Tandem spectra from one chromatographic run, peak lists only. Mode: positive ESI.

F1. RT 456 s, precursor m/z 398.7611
397.2527 / 32%
390.1736 / 29%
365.1434 / 28%
339.2174 / 39%
338.2057 / 41%
337.1995 / 100%
319.1935 / 60%
313.2072 / 39%
284.2940 / 50%
267.2445 / 27%
249.2583 / 28%
248.2237 / 39%
184.0725 / 58%
176.0835 / 42%
173.1258 / 29%
152.1582 / 33%
138.0885 / 27%
101.0806 / 30%

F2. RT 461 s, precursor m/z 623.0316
623.0312 / 80%
581.2455 / 27%
539.9987 / 54%
483.3642 / 26%
466.3620 / 32%
440.4068 / 25%
439.4153 / 45%
354.2742 / 25%
353.3244 / 26%
353.1675 / 31%
339.2678 / 35%
322.2750 / 80%
321.2337 / 40%
294.2466 / 26%
264.2640 / 26%
231.1820 / 28%
185.0800 / 40%
184.0724 / 100%

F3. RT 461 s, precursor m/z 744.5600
722.4814 / 6%
703.4476 / 5%
606.5548 / 11%
605.5488 / 23%
604.5369 / 24%
603.5337 / 36%
602.5345 / 9%
530.2939 / 6%
464.3185 / 7%
446.3068 / 5%
341.2943 / 5%
305.2772 / 6%
267.2688 / 6%
193.1689 / 7%
185.0756 / 8%
184.0723 / 100%
138.0532 / 6%
124.9946 / 8%

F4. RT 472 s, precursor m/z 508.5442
508.5416 / 100%
506.3449 / 15%
412.3845 / 23%
370.8142 / 14%
291.1484 / 16%
277.2914 / 16%
267.2675 / 17%
227.1065 / 15%
223.1496 / 18%
205.1238 / 17%
184.0725 / 26%
171.1594 / 16%
163.1490 / 19%
155.0091 / 18%
147.1152 / 15%
111.0919 / 17%
104.1088 / 14%
98.9832 / 19%

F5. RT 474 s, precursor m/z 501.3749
501.3752 / 100%
498.5648 / 14%
498.4450 / 16%
371.1359 / 13%
337.2153 / 18%
321.2498 / 13%
300.2548 / 13%
281.1513 / 13%
255.2857 / 13%
254.2904 / 15%
236.1263 / 19%
230.1375 / 14%
163.1490 / 18%
151.0960 / 15%
147.1182 / 13%
129.0898 / 27%
124.9991 / 15%
119.0834 / 15%

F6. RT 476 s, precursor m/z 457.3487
457.3497 / 100%
439.3328 / 11%
438.3334 / 18%
397.3333 / 12%
383.3448 / 9%
382.3470 / 21%
378.3149 / 14%
369.2272 / 9%
311.2454 / 8%
287.2202 / 8%
207.1072 / 8%
188.0655 / 11%
184.0726 / 14%
174.1501 / 9%
169.1265 / 9%
155.0135 / 8%
145.1088 / 8%
109.1041 / 8%

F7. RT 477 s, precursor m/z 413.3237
413.3230 / 100%
372.2703 / 12%
356.2677 / 12%
318.2424 / 11%
313.2045 / 11%
311.1893 / 11%
308.2541 / 11%
305.2320 / 13%
298.2713 / 13%
256.1379 / 13%
255.2828 / 13%
239.2335 / 11%
211.1065 / 12%
162.9468 / 10%
158.0653 / 14%
151.0618 / 13%
137.1279 / 12%
129.1015 / 12%

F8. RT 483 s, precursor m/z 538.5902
538.5900 / 100%
536.3211 / 14%
535.3297 / 15%
521.5797 / 17%
520.5746 / 26%
484.3041 / 17%
479.3438 / 17%
478.3394 / 27%
477.3538 / 22%
475.3271 / 15%
470.0438 / 13%
379.2524 / 15%
340.2240 / 29%
322.2193 / 14%
282.3148 / 35%
184.0770 / 17%
161.1314 / 14%
151.0690 / 13%

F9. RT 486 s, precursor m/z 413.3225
413.3226 / 100%
371.2775 / 14%
357.2289 / 14%
355.2515 / 15%
351.1792 / 20%
350.1629 / 13%
336.2610 / 13%
334.0956 / 13%
293.1666 / 14%
243.1729 / 13%
217.0390 / 13%
203.1016 / 15%
185.1557 / 13%
166.0615 / 13%
163.0372 / 14%
163.0119 / 13%
115.0358 / 13%
100.0779 / 17%

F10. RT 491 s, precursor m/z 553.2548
553.2545 / 100%
478.3225 / 14%
419.1735 / 12%
410.3823 / 12%
370.3584 / 9%
357.0707 / 9%
339.2133 / 7%
325.2990 / 8%
321.1460 / 7%
319.1914 / 7%
286.3126 / 7%
272.2856 / 7%
270.2868 / 11%
258.2779 / 10%
223.1672 / 7%
189.0138 / 7%
166.0639 / 8%
119.0881 / 7%

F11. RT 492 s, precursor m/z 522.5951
522.5964 / 100%
465.2290 / 13%
435.1968 / 16%
379.2484 / 13%
366.3523 / 12%
353.3578 / 14%
313.2826 / 14%
311.3223 / 12%
273.2968 / 13%
267.1177 / 13%
252.2614 / 13%
223.1613 / 13%
222.0816 / 14%
184.0713 / 40%
181.1605 / 13%
174.1500 / 12%
162.9457 / 17%
120.9627 / 12%

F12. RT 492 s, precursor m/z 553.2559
553.2556 / 100%
490.3162 / 7%
420.1884 / 8%
419.1761 / 6%
409.3595 / 7%
379.2652 / 6%
300.0893 / 6%
284.3032 / 6%
284.2529 / 6%
274.2081 / 6%
269.1262 / 6%
264.2723 / 5%
233.0809 / 6%
184.0715 / 12%
173.1468 / 6%
120.0920 / 8%
119.0890 / 13%
91.0578 / 7%

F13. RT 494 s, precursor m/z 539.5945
539.5993 / 38%
536.6203 / 13%
536.4131 / 12%
520.5750 / 12%
425.1532 / 11%
398.3683 / 25%
397.3660 / 100%
383.2854 / 13%
381.2099 / 11%
324.3674 / 10%
319.1906 / 13%
313.1946 / 11%
286.3067 / 24%
282.3137 / 14%
223.1019 / 11%
184.0729 / 16%
109.0993 / 25%
104.1070 / 11%

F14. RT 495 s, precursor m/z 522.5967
522.5948 / 100%
425.3870 / 10%
420.2692 / 12%
341.7253 / 10%
338.2322 / 14%
293.2073 / 9%
265.2723 / 12%
264.2663 / 11%
185.0799 / 11%
184.0742 / 19%
164.9183 / 10%
162.9458 / 12%
155.0828 / 10%
155.0060 / 11%
141.1632 / 11%
137.1333 / 10%
121.0655 / 10%
109.0999 / 9%

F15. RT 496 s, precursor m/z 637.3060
637.3068 / 41%
583.2427 / 7%
582.2473 / 34%
581.2421 / 100%
580.1966 / 4%
546.6881 / 4%
526.1793 / 10%
525.1800 / 38%
469.1163 / 7%
394.0903 / 9%
393.0861 / 26%
351.1661 / 5%
338.0289 / 5%
295.1141 / 5%
242.0892 / 4%
240.0398 / 4%
239.0429 / 6%
184.0712 / 7%

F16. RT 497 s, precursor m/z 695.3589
659.2956 / 18%
638.3102 / 36%
637.3048 / 29%
582.2420 / 10%
581.2488 / 26%
554.2485 / 10%
525.1905 / 19%
480.3403 / 10%
449.3230 / 10%
401.2574 / 12%
319.1971 / 11%
301.1513 / 12%
296.2688 / 10%
229.1794 / 10%
186.0783 / 10%
185.0827 / 13%
184.0725 / 100%
128.9570 / 11%

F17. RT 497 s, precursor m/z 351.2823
349.1875 / 12%
344.2912 / 7%
333.2713 / 6%
331.1806 / 6%
306.2922 / 8%
291.1601 / 6%
279.2679 / 13%
264.2672 / 15%
251.1326 / 7%
239.2427 / 6%
237.1197 / 7%
185.0990 / 7%
184.0715 / 100%
165.1636 / 6%
139.1488 / 8%
136.1241 / 8%
115.0572 / 6%
113.0574 / 6%

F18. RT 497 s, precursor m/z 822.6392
822.6514 / 27%
820.6046 / 12%
763.4454 / 12%
574.2742 / 11%
559.4555 / 15%
356.2827 / 12%
313.2758 / 14%
288.1171 / 13%
283.1715 / 12%
277.2550 / 12%
238.8340 / 13%
204.0816 / 35%
188.1159 / 12%
185.9790 / 13%
185.1017 / 11%
185.0773 / 17%
184.0706 / 100%
146.0706 / 13%

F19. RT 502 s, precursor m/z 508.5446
508.5432 / 100%
390.2092 / 5%
369.3291 / 6%
355.2478 / 5%
294.2057 / 4%
285.2628 / 6%
284.1559 / 5%
258.2771 / 5%
243.1357 / 5%
242.2841 / 5%
213.0831 / 5%
194.0845 / 5%
184.0754 / 6%
135.1148 / 4%
126.0547 / 5%
124.0894 / 4%
123.1171 / 5%
111.1170 / 5%

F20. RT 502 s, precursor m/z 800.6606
783.6639 / 9%
782.6451 / 12%
682.5040 / 12%
621.5959 / 16%
620.6001 / 43%
604.5975 / 9%
603.5965 / 9%
602.5868 / 24%
590.5818 / 31%
357.3642 / 9%
338.3421 / 12%
282.2751 / 25%
265.2677 / 11%
264.2668 / 37%
204.0846 / 24%
184.0719 / 100%
165.1121 / 22%
127.0700 / 9%

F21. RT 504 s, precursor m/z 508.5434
508.5436 / 100%
455.3649 / 4%
418.3645 / 3%
364.1455 / 3%
363.1258 / 3%
338.3459 / 3%
284.3068 / 4%
264.2666 / 3%
256.2636 / 6%
217.2003 / 4%
191.1876 / 3%
177.1166 / 4%
177.0849 / 3%
155.0136 / 3%
133.0822 / 4%
125.0810 / 3%
124.0851 / 3%
121.1030 / 4%

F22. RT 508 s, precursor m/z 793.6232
653.5372 / 8%
651.5273 / 8%
508.5433 / 17%
409.3137 / 14%
406.2898 / 10%
362.3000 / 10%
266.1740 / 15%
250.1765 / 22%
249.1679 / 7%
222.1784 / 11%
221.1733 / 50%
220.1685 / 16%
206.1589 / 11%
204.0867 / 14%
186.0731 / 11%
185.0718 / 12%
184.0726 / 100%
178.1217 / 8%

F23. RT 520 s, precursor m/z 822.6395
822.6392 / 22%
763.4907 / 13%
755.5187 / 9%
637.4725 / 9%
512.2041 / 9%
467.2515 / 9%
424.3453 / 14%
381.2907 / 9%
291.9598 / 9%
264.2616 / 10%
204.0850 / 16%
186.0704 / 8%
185.0780 / 19%
184.0718 / 100%
183.2161 / 9%
146.9755 / 10%
111.1171 / 10%
107.9652 / 10%

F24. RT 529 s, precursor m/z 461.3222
461.3242 / 100%
459.4453 / 11%
458.4796 / 10%
427.3330 / 12%
401.2780 / 10%
351.1868 / 11%
326.3507 / 11%
321.1999 / 9%
272.2367 / 9%
261.1444 / 10%
260.2393 / 9%
254.2501 / 11%
252.1418 / 9%
251.1768 / 10%
193.1545 / 9%
160.0911 / 9%
137.1395 / 15%
95.0867 / 10%

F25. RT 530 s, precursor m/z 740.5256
737.5662 / 9%
683.4831 / 15%
681.4962 / 14%
680.4927 / 9%
603.5366 / 9%
599.5023 / 29%
598.5355 / 7%
559.4774 / 8%
374.2293 / 8%
361.2737 / 11%
313.2711 / 12%
208.1128 / 8%
204.0804 / 8%
197.1290 / 7%
192.1785 / 7%
186.0743 / 19%
185.0760 / 39%
184.0730 / 100%

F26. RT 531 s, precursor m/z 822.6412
822.6422 / 23%
753.5913 / 9%
745.4875 / 10%
715.2800 / 10%
605.6180 / 10%
565.5711 / 9%
523.2998 / 9%
461.3533 / 10%
354.2971 / 11%
350.3754 / 9%
337.2318 / 9%
314.3432 / 11%
313.2777 / 10%
273.1758 / 9%
204.0835 / 16%
184.0725 / 100%
163.1441 / 9%
162.9537 / 10%

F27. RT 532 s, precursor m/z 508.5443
508.5453 / 100%
506.3789 / 5%
505.9922 / 2%
489.3755 / 2%
447.3495 / 2%
446.3451 / 2%
381.1875 / 2%
374.1295 / 2%
330.0786 / 2%
305.2776 / 2%
267.1497 / 3%
256.2592 / 3%
254.2424 / 4%
238.1405 / 2%
191.1795 / 2%
184.0729 / 4%
151.0229 / 2%
133.0823 / 2%

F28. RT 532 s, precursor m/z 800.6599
782.6463 / 13%
743.5568 / 7%
740.4954 / 8%
739.4764 / 11%
621.6117 / 10%
620.5928 / 36%
604.5872 / 10%
603.5873 / 9%
602.5895 / 33%
590.5830 / 12%
522.5863 / 11%
309.1836 / 7%
282.2823 / 9%
264.2671 / 48%
252.2658 / 13%
186.0768 / 12%
185.0744 / 10%
184.0720 / 100%

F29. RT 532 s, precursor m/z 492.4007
492.4004 / 100%
490.2951 / 7%
489.4063 / 7%
474.3949 / 9%
431.3040 / 11%
426.2370 / 8%
397.3735 / 8%
376.3282 / 8%
358.2445 / 8%
357.2519 / 7%
269.0745 / 8%
268.1427 / 7%
255.2482 / 7%
247.2418 / 8%
245.1550 / 8%
234.2056 / 8%
184.0729 / 7%
140.0486 / 8%

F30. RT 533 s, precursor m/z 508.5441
508.5449 / 100%
506.5198 / 2%
506.3648 / 3%
380.2720 / 2%
354.3721 / 2%
287.0319 / 2%
284.2941 / 2%
281.1317 / 2%
271.2736 / 2%
270.3297 / 2%
256.2638 / 3%
254.2410 / 2%
195.0858 / 2%
189.0990 / 2%
166.1104 / 2%
158.1580 / 2%
155.0063 / 2%
133.0846 / 2%

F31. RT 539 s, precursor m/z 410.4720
410.4688 / 100%
395.3116 / 8%
308.2510 / 9%
298.2695 / 8%
268.2502 / 9%
242.2782 / 16%
214.2545 / 12%
200.2372 / 11%
186.2251 / 9%
184.0648 / 8%
176.9793 / 9%
158.1630 / 10%
157.0026 / 12%
149.0579 / 9%
133.1076 / 10%
125.0037 / 9%
110.0969 / 10%
101.0548 / 9%

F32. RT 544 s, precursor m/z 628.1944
387.2546 / 12%
372.0987 / 15%
371.1014 / 23%
359.0266 / 14%
357.0661 / 25%
356.0742 / 46%
355.0679 / 100%
343.0121 / 14%
341.0158 / 21%
299.0598 / 11%
297.0829 / 18%
286.3109 / 11%
286.0192 / 13%
285.0069 / 26%
281.0512 / 28%
265.2729 / 11%
223.0613 / 40%
149.0406 / 13%

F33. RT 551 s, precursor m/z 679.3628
677.4328 / 26%
677.4133 / 15%
676.5116 / 24%
621.3119 / 36%
565.2545 / 31%
539.5272 / 21%
538.5134 / 16%
536.4854 / 21%
413.3601 / 16%
413.2606 / 18%
335.1748 / 25%
286.3064 / 31%
279.1118 / 20%
243.2846 / 15%
188.0996 / 16%
184.0711 / 32%
167.0285 / 17%
149.0217 / 100%

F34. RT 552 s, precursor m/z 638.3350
622.3112 / 19%
621.3116 / 46%
566.2387 / 25%
565.2437 / 53%
511.1840 / 17%
510.1864 / 22%
509.1843 / 100%
454.1353 / 18%
336.1794 / 27%
335.1750 / 41%
280.1190 / 18%
279.1155 / 66%
272.2091 / 18%
271.2002 / 47%
223.0617 / 28%
215.1405 / 25%
189.0961 / 21%
134.1069 / 17%

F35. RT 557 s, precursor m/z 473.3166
455.3989 / 17%
428.3488 / 14%
417.2454 / 23%
363.2039 / 14%
362.1969 / 32%
361.1929 / 100%
317.3177 / 22%
306.1341 / 25%
305.1279 / 66%
249.0682 / 20%
235.1647 / 13%
225.1080 / 18%
205.2007 / 17%
198.1294 / 16%
171.0635 / 13%
139.1489 / 14%
113.0616 / 16%
109.1039 / 13%

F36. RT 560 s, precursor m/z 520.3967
520.3947 / 39%
517.5317 / 4%
476.3714 / 3%
461.3600 / 4%
460.3763 / 5%
406.3759 / 3%
403.1923 / 3%
391.2551 / 3%
373.3072 / 3%
281.0484 / 3%
267.1538 / 4%
255.2497 / 12%
254.7911 / 3%
254.2913 / 3%
254.2470 / 100%
253.7893 / 3%
223.0609 / 3%
163.1543 / 3%

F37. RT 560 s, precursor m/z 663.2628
661.5010 / 13%
660.2574 / 16%
622.3196 / 21%
621.3079 / 28%
566.2353 / 12%
564.5366 / 9%
524.4742 / 28%
523.4705 / 100%
521.4473 / 10%
519.4398 / 13%
510.5592 / 10%
436.2922 / 9%
338.3336 / 12%
335.1761 / 18%
286.3024 / 12%
233.1057 / 10%
168.1020 / 10%
149.1283 / 9%

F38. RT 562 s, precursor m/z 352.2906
312.3275 / 3%
266.2703 / 5%
265.2688 / 13%
264.2671 / 71%
257.2640 / 4%
256.2650 / 4%
240.0956 / 3%
231.2308 / 3%
186.0742 / 3%
185.0743 / 16%
184.0722 / 100%
151.0938 / 3%
133.0709 / 4%
130.1224 / 3%
124.9992 / 8%
111.1172 / 3%
111.0439 / 3%
102.0926 / 3%

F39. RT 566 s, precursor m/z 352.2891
350.2958 / 3%
321.3249 / 4%
312.3307 / 3%
289.2049 / 3%
287.1830 / 3%
276.2830 / 3%
265.2667 / 26%
264.3273 / 4%
264.2666 / 81%
256.2614 / 5%
191.1795 / 3%
186.0779 / 6%
185.0771 / 6%
184.0717 / 100%
126.9985 / 3%
124.9990 / 12%
123.1150 / 4%
121.1007 / 4%

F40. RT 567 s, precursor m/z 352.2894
314.1907 / 5%
312.3198 / 3%
265.2714 / 13%
264.2666 / 60%
256.2602 / 3%
230.1437 / 3%
186.0758 / 4%
185.1072 / 3%
185.0741 / 4%
184.0729 / 100%
149.1355 / 5%
144.0811 / 3%
141.0902 / 3%
127.0074 / 3%
124.9969 / 4%
113.0532 / 3%
98.9892 / 3%
95.0849 / 4%

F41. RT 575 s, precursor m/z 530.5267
530.5256 / 100%
528.5397 / 12%
528.5083 / 10%
491.3798 / 14%
487.3501 / 15%
473.3554 / 14%
399.3532 / 11%
352.3544 / 21%
331.3546 / 11%
284.2673 / 14%
282.2718 / 14%
271.2811 / 14%
270.2805 / 10%
268.2626 / 28%
254.2438 / 12%
135.1126 / 12%
123.0576 / 10%
105.0725 / 10%

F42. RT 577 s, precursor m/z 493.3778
491.3414 / 13%
477.4738 / 15%
459.8263 / 10%
453.4030 / 11%
453.3426 / 20%
452.3381 / 25%
451.3305 / 74%
435.5007 / 10%
434.3295 / 25%
433.3204 / 91%
406.4080 / 10%
406.3262 / 42%
405.3611 / 16%
405.3246 / 100%
269.2442 / 16%
268.3090 / 12%
240.2373 / 11%
189.0116 / 12%

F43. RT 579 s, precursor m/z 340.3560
340.3559 / 100%
338.3376 / 10%
289.7597 / 7%
224.0565 / 6%
184.0697 / 7%
177.1644 / 5%
173.0843 / 7%
172.0972 / 7%
169.1035 / 7%
167.0803 / 5%
163.1492 / 5%
157.1022 / 5%
144.1394 / 6%
133.1052 / 7%
125.0004 / 5%
123.1018 / 6%
108.0210 / 5%
88.0763 / 17%

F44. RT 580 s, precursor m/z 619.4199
619.4229 / 100%
617.5745 / 27%
617.5103 / 34%
617.4437 / 33%
561.4938 / 31%
561.4489 / 61%
560.4274 / 28%
560.3962 / 29%
559.4396 / 39%
559.4019 / 32%
540.0090 / 36%
508.5426 / 23%
499.3780 / 29%
351.1909 / 21%
337.2465 / 17%
264.2668 / 47%
252.2691 / 41%
167.0417 / 17%

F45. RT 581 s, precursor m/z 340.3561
340.3549 / 100%
338.3376 / 12%
321.2820 / 7%
284.2902 / 7%
230.1678 / 7%
224.0981 / 7%
211.0858 / 9%
200.1127 / 9%
198.1659 / 9%
184.0704 / 10%
173.1261 / 7%
151.1157 / 8%
144.1383 / 7%
141.0761 / 7%
131.0833 / 7%
125.0014 / 8%
116.1087 / 6%
98.0678 / 6%

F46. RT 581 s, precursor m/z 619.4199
619.4179 / 100%
617.5090 / 25%
617.3666 / 12%
562.4409 / 11%
561.4499 / 25%
559.4047 / 20%
499.3798 / 19%
389.2285 / 12%
337.2682 / 11%
286.3095 / 13%
264.2645 / 19%
232.2080 / 11%
232.1687 / 12%
229.1827 / 10%
193.2022 / 11%
137.1290 / 22%
105.0664 / 11%
97.1056 / 10%

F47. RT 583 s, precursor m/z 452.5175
452.5163 / 100%
419.4060 / 12%
415.0814 / 10%
413.2811 / 11%
408.3052 / 10%
358.2742 / 15%
326.1424 / 10%
263.0077 / 10%
262.1219 / 14%
259.2365 / 10%
242.2827 / 12%
228.2663 / 12%
228.2325 / 10%
215.2067 / 10%
145.0681 / 11%
125.0635 / 15%
123.0796 / 10%
109.1083 / 13%

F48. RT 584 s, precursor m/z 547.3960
547.3968 / 35%
544.5295 / 13%
519.5635 / 17%
508.5426 / 53%
492.5562 / 32%
488.3775 / 23%
487.3729 / 51%
429.3688 / 23%
427.3542 / 13%
284.2665 / 28%
283.2820 / 23%
282.2781 / 100%
256.2338 / 20%
254.2449 / 14%
196.1254 / 15%
169.1239 / 15%
125.9856 / 14%
125.0702 / 17%

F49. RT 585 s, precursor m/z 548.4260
548.4296 / 58%
545.4620 / 11%
545.4198 / 25%
509.5387 / 13%
508.5443 / 32%
501.3163 / 11%
492.5504 / 24%
489.3898 / 18%
488.3777 / 25%
487.3757 / 43%
427.3503 / 22%
402.3820 / 12%
283.2804 / 37%
282.2767 / 100%
249.2618 / 12%
210.1971 / 11%
207.1017 / 11%
196.1290 / 26%

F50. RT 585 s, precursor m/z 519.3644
519.3634 / 100%
517.5143 / 17%
517.4600 / 34%
517.4310 / 18%
517.3458 / 14%
517.0745 / 20%
516.4780 / 22%
504.5195 / 14%
461.3637 / 31%
460.3417 / 21%
459.4568 / 16%
459.3750 / 19%
408.2439 / 18%
407.2408 / 42%
322.2003 / 33%
267.1567 / 31%
254.2468 / 42%
160.1038 / 16%

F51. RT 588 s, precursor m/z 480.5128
480.5117 / 100%
439.3774 / 13%
438.2804 / 17%
408.4142 / 14%
341.3076 / 17%
340.3257 / 17%
322.3458 / 45%
315.1544 / 13%
309.0857 / 14%
264.2636 / 13%
256.2639 / 26%
254.2866 / 27%
226.2535 / 27%
214.2516 / 14%
194.1983 / 16%
193.1940 / 14%
124.0277 / 13%
109.1043 / 13%

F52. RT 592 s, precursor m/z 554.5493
554.5484 / 100%
552.6329 / 22%
551.6297 / 29%
535.5667 / 14%
509.5516 / 14%
508.5378 / 24%
498.2792 / 25%
497.2787 / 65%
493.5485 / 31%
492.5562 / 47%
311.2931 / 85%
297.2964 / 14%
283.2632 / 19%
271.2780 / 16%
270.2759 / 61%
268.3064 / 14%
268.2793 / 14%
137.1326 / 14%

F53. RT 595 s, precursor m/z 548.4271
548.4271 / 64%
510.5596 / 6%
509.5527 / 12%
508.5434 / 11%
507.4106 / 4%
493.5475 / 4%
492.5484 / 17%
489.3897 / 5%
488.3762 / 8%
487.3806 / 16%
421.2460 / 6%
419.2352 / 4%
363.1661 / 12%
285.2597 / 5%
283.2788 / 20%
282.2781 / 100%
267.1539 / 7%
254.2488 / 4%

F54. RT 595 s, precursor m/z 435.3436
435.3467 / 100%
417.3692 / 64%
417.2636 / 71%
391.2342 / 58%
320.2211 / 69%
277.1394 / 82%
262.1221 / 65%
261.2185 / 60%
242.2812 / 59%
216.9514 / 68%
197.0118 / 67%
164.9850 / 62%
149.0250 / 81%
137.1301 / 65%
135.1126 / 74%
133.1018 / 56%
98.9833 / 79%
97.0919 / 72%

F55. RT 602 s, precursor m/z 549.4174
549.4233 / 59%
547.3980 / 12%
530.5189 / 11%
508.5403 / 21%
492.5481 / 44%
491.3896 / 9%
490.4046 / 17%
489.3896 / 25%
487.3739 / 14%
323.2036 / 10%
322.1996 / 29%
284.2587 / 24%
283.2800 / 17%
282.2767 / 100%
270.2758 / 10%
268.2969 / 12%
267.1555 / 28%
95.0864 / 14%

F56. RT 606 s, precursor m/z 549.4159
549.4092 / 53%
547.4106 / 53%
510.5577 / 30%
508.5432 / 25%
492.5490 / 100%
490.3847 / 26%
489.3902 / 49%
488.4073 / 17%
487.4059 / 31%
487.3857 / 42%
429.3707 / 18%
322.1989 / 37%
283.2809 / 21%
282.3104 / 23%
282.2778 / 17%
268.2982 / 32%
268.1574 / 20%
267.1523 / 31%

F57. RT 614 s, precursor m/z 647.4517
647.4493 / 100%
645.5916 / 43%
645.5308 / 9%
644.5921 / 22%
589.4708 / 11%
588.4276 / 6%
587.4526 / 18%
467.5442 / 6%
282.2758 / 9%
265.2797 / 6%
264.2676 / 12%
262.2498 / 7%
252.2729 / 9%
186.1338 / 6%
181.1075 / 7%
126.0594 / 6%
123.1181 / 7%
109.1022 / 14%

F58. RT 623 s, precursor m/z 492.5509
492.5532 / 100%
490.5396 / 14%
490.4425 / 12%
448.3723 / 11%
365.1502 / 11%
312.3274 / 10%
272.3128 / 12%
272.1587 / 12%
266.2412 / 19%
254.2836 / 12%
242.2894 / 13%
241.1072 / 10%
169.1632 / 13%
162.0493 / 20%
159.1134 / 11%
141.0952 / 13%
138.1287 / 10%
109.1034 / 12%

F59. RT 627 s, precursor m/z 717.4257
717.4253 / 26%
657.5175 / 5%
579.5249 / 8%
578.5195 / 9%
577.5135 / 16%
576.5197 / 8%
575.4993 / 14%
536.5042 / 6%
499.2865 / 8%
498.2835 / 37%
497.2780 / 100%
469.2697 / 6%
461.3880 / 5%
339.2953 / 7%
243.1339 / 7%
193.1573 / 8%
184.0703 / 8%
166.0958 / 7%

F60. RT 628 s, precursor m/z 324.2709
324.2701 / 100%
322.3023 / 7%
286.3085 / 7%
281.1485 / 8%
251.0858 / 6%
236.0714 / 7%
226.1146 / 9%
204.1488 / 6%
199.1383 / 6%
184.0515 / 11%
179.1679 / 7%
135.1127 / 7%
130.1563 / 6%
126.0371 / 7%
116.0532 / 8%
107.0852 / 6%
99.0111 / 6%
97.0645 / 7%

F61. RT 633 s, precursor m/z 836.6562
836.6548 / 100%
833.5551 / 14%
833.4866 / 15%
782.6016 / 14%
761.6502 / 12%
700.6543 / 12%
660.6105 / 17%
626.6718 / 13%
613.3469 / 13%
539.5812 / 14%
511.5635 / 27%
510.5464 / 14%
466.5209 / 15%
373.3756 / 16%
359.2418 / 13%
347.2118 / 14%
228.0733 / 14%
165.1125 / 14%

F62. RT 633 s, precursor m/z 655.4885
655.4874 / 100%
617.5833 / 16%
455.4071 / 18%
455.3774 / 16%
374.2404 / 16%
338.3567 / 21%
337.1985 / 16%
317.2027 / 18%
286.3045 / 24%
264.1178 / 16%
233.1721 / 25%
226.0752 / 17%
201.0726 / 20%
179.1116 / 18%
165.1099 / 19%
164.0119 / 22%
139.1160 / 16%
115.0870 / 18%

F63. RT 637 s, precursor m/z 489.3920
489.3951 / 100%
487.4940 / 74%
487.3476 / 49%
446.3243 / 39%
443.3768 / 44%
429.3729 / 45%
397.2628 / 39%
350.1971 / 50%
334.1434 / 52%
305.2951 / 55%
301.0998 / 47%
296.3344 / 39%
268.3066 / 44%
268.2275 / 39%
254.2485 / 53%
226.9613 / 60%
195.0859 / 38%
166.0951 / 47%

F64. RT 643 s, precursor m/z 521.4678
521.4659 / 100%
519.5724 / 54%
519.4567 / 59%
519.4238 / 40%
519.2705 / 31%
506.5677 / 98%
486.5221 / 33%
480.4117 / 37%
479.4200 / 60%
310.3632 / 30%
302.3087 / 29%
282.3199 / 37%
272.2949 / 50%
268.2957 / 37%
266.2812 / 44%
264.2674 / 62%
253.2706 / 30%
97.1058 / 50%

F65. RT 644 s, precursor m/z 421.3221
421.3208 / 100%
418.3819 / 12%
403.3068 / 13%
403.1766 / 11%
402.1992 / 10%
390.4104 / 10%
378.1974 / 11%
375.2765 / 15%
360.1437 / 9%
348.1987 / 10%
322.3059 / 10%
316.1507 / 9%
298.3020 / 10%
288.2021 / 10%
272.1553 / 13%
221.2211 / 11%
147.1107 / 9%
107.0461 / 10%

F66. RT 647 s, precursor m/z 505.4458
503.4134 / 74%
503.3553 / 82%
503.3438 / 93%
465.3147 / 90%
463.4012 / 70%
447.4089 / 75%
414.3457 / 83%
308.8241 / 91%
277.2756 / 79%
275.2600 / 70%
253.2587 / 100%
165.1104 / 79%
134.9996 / 91%
125.0883 / 69%
124.1208 / 74%
118.0879 / 71%
109.1034 / 69%
97.0769 / 78%

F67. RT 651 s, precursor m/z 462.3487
462.3488 / 100%
415.3491 / 11%
414.3166 / 13%
405.3623 / 14%
367.3431 / 11%
357.2818 / 11%
348.3651 / 10%
319.3217 / 11%
263.1562 / 12%
242.2502 / 10%
241.1870 / 11%
217.1945 / 13%
206.7728 / 13%
157.0972 / 10%
131.0844 / 12%
129.0881 / 12%
125.1325 / 10%
111.1173 / 17%

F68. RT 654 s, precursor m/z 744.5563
742.5308 / 15%
685.6194 / 19%
606.5504 / 20%
605.5488 / 71%
604.5330 / 24%
603.5361 / 100%
601.5189 / 40%
463.3284 / 16%
337.2664 / 15%
306.2916 / 17%
267.2634 / 17%
265.2470 / 25%
264.2554 / 15%
263.2306 / 30%
184.0694 / 58%
173.1341 / 15%
165.0081 / 15%
111.1214 / 14%

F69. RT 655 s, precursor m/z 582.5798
582.5807 / 100%
579.7617 / 13%
520.5815 / 14%
517.4548 / 14%
428.2710 / 14%
312.2949 / 20%
311.2940 / 28%
298.3067 / 28%
284.3037 / 13%
282.3083 / 18%
275.2069 / 14%
254.2487 / 16%
151.1524 / 20%
137.1362 / 14%
137.0606 / 12%
125.1312 / 18%
111.1192 / 12%
109.1033 / 14%

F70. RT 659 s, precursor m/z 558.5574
558.5593 / 100%
556.5865 / 21%
556.5108 / 20%
542.4958 / 14%
499.4542 / 20%
423.3955 / 15%
419.4334 / 18%
286.3215 / 16%
271.2765 / 15%
254.2871 / 15%
235.1195 / 14%
219.1416 / 13%
204.1546 / 21%
195.1027 / 18%
162.9971 / 15%
124.0920 / 14%
123.1143 / 20%
122.0368 / 18%

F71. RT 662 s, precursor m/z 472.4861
472.4854 / 100%
470.8642 / 12%
428.3863 / 13%
426.3561 / 11%
423.3813 / 13%
415.3900 / 11%
404.2388 / 10%
348.2653 / 14%
287.1657 / 10%
286.3017 / 10%
278.1466 / 12%
200.1269 / 11%
195.0886 / 14%
158.9665 / 13%
148.9778 / 12%
139.1139 / 12%
132.0935 / 12%
116.0703 / 14%

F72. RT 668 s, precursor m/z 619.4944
617.5767 / 30%
617.4802 / 100%
616.5720 / 24%
561.4946 / 21%
560.4928 / 58%
559.4735 / 63%
558.4616 / 25%
557.4545 / 57%
354.3467 / 20%
353.3517 / 49%
341.3620 / 24%
337.3229 / 25%
336.3286 / 41%
335.3554 / 23%
335.3461 / 30%
326.3265 / 20%
264.2663 / 27%
207.1274 / 21%

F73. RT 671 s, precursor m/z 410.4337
410.4359 / 100%
408.4300 / 12%
408.3536 / 13%
366.3225 / 13%
322.3982 / 11%
298.3119 / 13%
295.3220 / 11%
295.2605 / 14%
287.3080 / 13%
280.2874 / 12%
266.1346 / 12%
239.0861 / 11%
193.1152 / 12%
187.1467 / 14%
158.1513 / 44%
156.1344 / 12%
154.1610 / 13%
115.0765 / 11%

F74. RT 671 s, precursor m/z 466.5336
466.5318 / 100%
464.4883 / 11%
451.2426 / 14%
407.2136 / 11%
394.1818 / 10%
305.2079 / 10%
281.0248 / 12%
259.0510 / 12%
244.2603 / 15%
226.2578 / 10%
215.0057 / 11%
214.2485 / 10%
193.1221 / 14%
173.1104 / 10%
166.0975 / 9%
149.1355 / 12%
116.0573 / 9%
109.0980 / 10%

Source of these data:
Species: Homo sapiens
Instrument: maXis
Treatment: culture in medium at set pH
Dose: pH 8
Material: cystic fibrosis sputum
Clinical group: cystic fibrosis
Title: WinCF pH Experiment Dec 2015
Tags: Cystic Fibrosis
